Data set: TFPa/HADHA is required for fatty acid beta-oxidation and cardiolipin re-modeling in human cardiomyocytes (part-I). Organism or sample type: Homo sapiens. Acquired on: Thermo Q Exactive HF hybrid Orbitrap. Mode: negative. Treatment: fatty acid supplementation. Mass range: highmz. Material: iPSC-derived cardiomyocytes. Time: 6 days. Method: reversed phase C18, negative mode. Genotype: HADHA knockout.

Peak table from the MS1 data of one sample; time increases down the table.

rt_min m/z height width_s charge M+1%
4.05 1616.0236 2.3e4 1 - -
4.05 1726.0430 2.2e4 2 1 104
4.05 1626.0060 2.0e4 3 1 125
4.05 1697.0706 2.0e4 2 - -
4.05 1737.0165 2.6e4 2 1 148
4.06 1665.0170 5.9e4 3 1 98
4.06 1686.9943 3.1e4 3 1 94
4.06 1766.0571 1.3e5 3 1 105
4.06 1557.0404 2.9e4 3 - -
4.06 1593.0287 2.5e4 3 - -
4.06 1762.0545 1.8e4 2 - -
4.07 1580.0265 3.5e4 3 - -
4.07 1534.0720 6.8e4 2 1 92
4.07 1660.0843 6.6e4 3 1 48
4.07 1763.0520 1.9e4 2 - -
4.07 1616.0662 1.7e4 1 1 90
4.07 1619.0420 8.3e4 3 - -
4.07 1662.9947 3.8e4 3 1 96
4.07 1713.0154 3.2e4 4 - -
4.07 1802.0211 2.4e4 4 - -
4.07 1603.0072 2.3e4 3 - -
4.07 1724.0949 1.7e4 2 - -
4.08 1578.1037 1.7e4 2 1 83
4.08 1641.0202 5.9e4 2 1 95
4.08 1582.0448 4.4e4 3 1 68
4.08 1652.0264 3.5e4 2 1 93
4.08 1824.0625 3.3e4 2 1 101
4.08 1602.0008 2.6e4 3 - -
4.08 1800.0131 2.4e4 4 1 105
4.08 1827.0278 2.1e4 7 1 102
4.08 1803.0261 2.0e4 5 - -
4.10 1277.7354 1.8e4 3 1 78
4.13 1243.7553 3.5e4 3 1 71
4.13 1303.7770 1.7e4 3 1 76
4.14 1659.0837 5.2e4 2 1 59
4.14 1583.0566 4.3e4 2 1 103
4.14 1646.0721 2.8e4 3 - -
4.14 1531.0245 2.0e4 3 - -
4.14 1559.0501 1.7e4 2 - -
4.14 1486.0774 1.7e4 2 1 53
4.15 1568.0397 7.2e4 2 1 84
4.15 1606.0395 6.6e4 2 1 100
4.15 1658.0782 6.0e4 2 - -
4.15 1560.0899 6.0e4 2 1 100
4.15 1684.0947 5.1e4 2 1 79
4.15 1533.0408 4.7e4 2 1 88
4.15 1499.0843 4.1e4 2 1 44
4.15 1555.0186 3.7e4 3 1 97
4.15 1706.0770 3.3e4 2 1 85
4.15 1566.0217 2.7e4 3 1 89
4.15 1485.0721 2.1e4 2 - -
4.15 1600.0237 2.1e4 2 - -
4.15 1546.0587 1.3e5 2 1 81
4.15 1494.0278 1.3e5 2 1 90
4.15 1630.0399 1.2e5 2 1 94
4.15 1572.0746 1.1e5 2 1 86
4.15 1594.0576 7.2e4 2 1 86
4.15 1628.0186 4.8e4 2 1 96
4.15 1507.0298 4.7e4 2 1 82
4.15 1446.0546 4.4e4 2 1 92
4.15 1524.1058 3.8e4 2 1 92
4.15 1622.0992 3.1e4 2 1 89
4.15 1593.0470 2.9e4 2 - -
4.15 1530.0770 2.8e4 2 1 72
4.15 1492.0114 2.4e4 2 1 99
4.15 1532.0311 2.1e4 3 - -
4.15 1552.0776 2.0e4 2 1 42
4.15 1475.0312 1.8e4 2 1 91
4.15 1616.0387 1.8e4 3 1 75
4.15 1712.0389 1.8e4 2 - -
4.16 1601.0072 2.1e4 2 - -
4.16 1516.0088 7.2e4 2 1 83
4.16 1241.7748 4.4e4 3 1 71
4.16 1537.0256 3.0e4 2 1 82
4.16 1506.0235 2.5e4 2 - -
4.16 1515.0173 1.9e4 2 - -
4.16 1425.0173 5.1e4 2 1 80
4.16 1335.7015 2.0e4 2 - -
4.16 1479.7056 4.1e4 2 1 92
4.17 1285.6849 1.2e5 2 1 76
4.17 1397.7006 3.0e4 2 1 79
4.17 1367.6886 2.9e4 2 1 71
4.17 1361.7174 2.6e4 2 1 95
4.17 1336.7053 1.9e4 2 1 60
4.17 1283.6658 1.8e4 2 1 80
4.17 1823.8510 2.0e4 2 1 85
4.18 1775.7072 3.3e4 2 1 40
4.18 1771.7008 1.0e5 2 1 124
4.18 1781.7299 4.0e4 2 1 132
4.18 1797.7305 2.9e4 2 1 142
4.19 1423.7143 4.5e4 1 1 92
4.19 1717.9056 3.6e4 1 1 103
4.19 1387.7946 1.9e4 3 1 75
4.19 1463.7114 1.8e4 2 1 85
4.19 1311.7013 1.3e5 2 1 78
4.19 1505.7209 7.1e4 1 1 89
4.19 1238.7005 6.1e4 3 - -
4.19 1393.7046 4.0e4 2 1 85
4.19 1240.7002 2.6e4 3 - -
4.19 1451.0326 1.7e4 2 1 96
4.21 1794.0904 2.7e4 2 1 116
4.21 1731.1043 1.8e4 2 - -
4.21 1559.0510 1.3e5 3 1 92
4.21 1647.0834 1.3e5 2 1 47
4.21 1618.0792 1.2e5 2 1 89
4.21 1568.0537 1.2e5 3 1 71
4.21 1247.7245 1.1e5 3 1 60
4.21 1237.6970 9.4e4 3 - -
4.21 1658.0697 8.8e4 4 1 80
4.21 1594.0503 8.0e4 3 1 62
4.21 1474.0867 7.9e4 3 - -
4.21 1201.7182 7.5e4 3 1 79
4.21 1544.0405 7.4e4 3 1 76
4.21 1628.0023 6.9e4 4 - -
4.21 1772.1070 6.7e4 2 1 109
4.21 1521.0546 6.3e4 3 - -
4.21 1386.9348 6.3e4 3 1 93
4.21 1668.0686 6.2e4 3 1 77
4.21 1581.0352 6.0e4 4 1 104
4.21 1541.0442 5.9e4 2 1 86
4.21 1239.6980 5.4e4 3 - -
4.21 1640.0644 5.3e4 3 1 75
4.21 1343.7438 4.6e4 3 1 87
4.21 1764.0766 4.4e4 3 1 112
4.21 1264.7208 3.6e4 4 1 53
4.21 1680.0723 3.0e4 3 1 101
4.21 1329.7273 3.0e4 3 1 75
4.21 1758.0961 2.6e4 3 1 93
4.21 1603.0056 2.6e4 4 1 113
4.21 1297.8772 2.6e4 3 1 96
4.21 1544.8720 2.5e4 3 - -
4.21 1578.4967 2.4e4 2 2 122
4.21 1704.0631 2.4e4 3 1 92
4.21 1740.0238 2.2e4 3 1 127
4.21 1272.8496 2.2e4 3 1 82
4.21 1612.0342 2.2e4 3 - -
4.21 1579.9815 2.0e4 4 - -
4.21 1750.0577 1.9e4 4 1 110
4.21 1694.0574 1.9e4 3 - -
4.21 1698.0317 1.9e4 2 - -
4.21 1952.2547 1.7e4 2 1 85
4.21 1482.0322 1.7e4 2 - -
4.22 1533.0386 3.9e4 4 1 95
4.22 1283.7225 3.2e4 3 1 69
4.22 1476.0958 3.0e4 3 - -
4.22 1586.0215 2.6e4 1 - -
4.22 1677.0570 1.8e4 8 - -
4.22 1691.0044 1.8e4 3 - -
4.22 1998.2414 1.7e4 2 - -
4.22 1613.0369 1.7e4 2 - -
4.23 1666.0815 9.2e4 3 1 92
4.23 1592.0384 8.1e4 3 1 91
4.23 1567.0583 7.7e4 3 - -
4.23 1475.0918 5.8e4 3 - -
4.23 1548.3118 5.6e4 2 1 93
4.23 1548.8414 5.1e4 2 1 52
4.23 1548.8877 3.8e4 2 - -
4.23 1638.0463 3.2e4 3 1 86
4.23 1728.0491 2.7e4 3 1 97
4.23 1622.0934 2.6e4 3 - -
4.23 1756.1185 2.5e4 2 1 90
4.23 1676.0505 2.3e4 3 - -
4.23 1673.0992 2.2e4 3 - -
4.23 1548.7748 1.8e4 1 2 146
4.23 1577.0920 1.7e4 3 - -
4.23 1549.3802 1.7e4 2 - -
4.23 1629.0072 6.5e4 4 - -
4.23 1734.0676 3.6e4 3 1 80
4.23 1674.0351 3.4e4 3 - -
4.23 1624.1050 2.8e4 3 1 104
4.23 1420.0731 2.2e4 3 1 120
4.23 1450.0883 1.8e4 2 1 84
4.24 1655.0450 6.0e4 3 - -
4.24 1586.0854 8.2e4 2 1 67
4.24 1477.0477 7.7e4 4 1 90
4.24 1608.0605 6.7e4 4 1 103
4.24 1630.0134 6.4e4 4 1 72
4.24 1675.0405 3.0e4 3 - -
4.24 1501.0477 2.8e4 5 - -
4.25 1277.7142 1.2e5 3 1 75
4.25 1287.7469 4.0e4 4 1 78
4.25 1502.0515 3.2e4 4 - -
4.25 1304.7311 3.0e4 2 1 74
4.26 1301.7593 1.0e5 3 1 73
4.26 1323.7431 2.0e4 3 1 72
4.27 1527.0652 1.1e5 3 1 88
4.27 1656.0553 8.3e4 7 - -
4.27 1738.0582 1.9e4 5 - -
4.28 1530.0781 1.9e4 3 - -
4.28 1516.0596 2.1e4 2 1 71
4.29 1639.0843 8.0e4 3 1 90
4.29 1657.0610 7.8e4 7 - -
4.29 1566.0714 4.3e4 2 - -
4.29 1678.0536 2.1e4 6 1 90
4.29 1739.0586 1.8e4 4 - -
4.29 1205.7542 1.2e5 4 1 69
4.29 1613.0648 1.1e5 2 1 93
4.29 1563.0490 8.0e4 3 - -
4.29 1584.0591 5.7e4 3 1 119
4.29 1553.0798 5.4e4 2 1 87
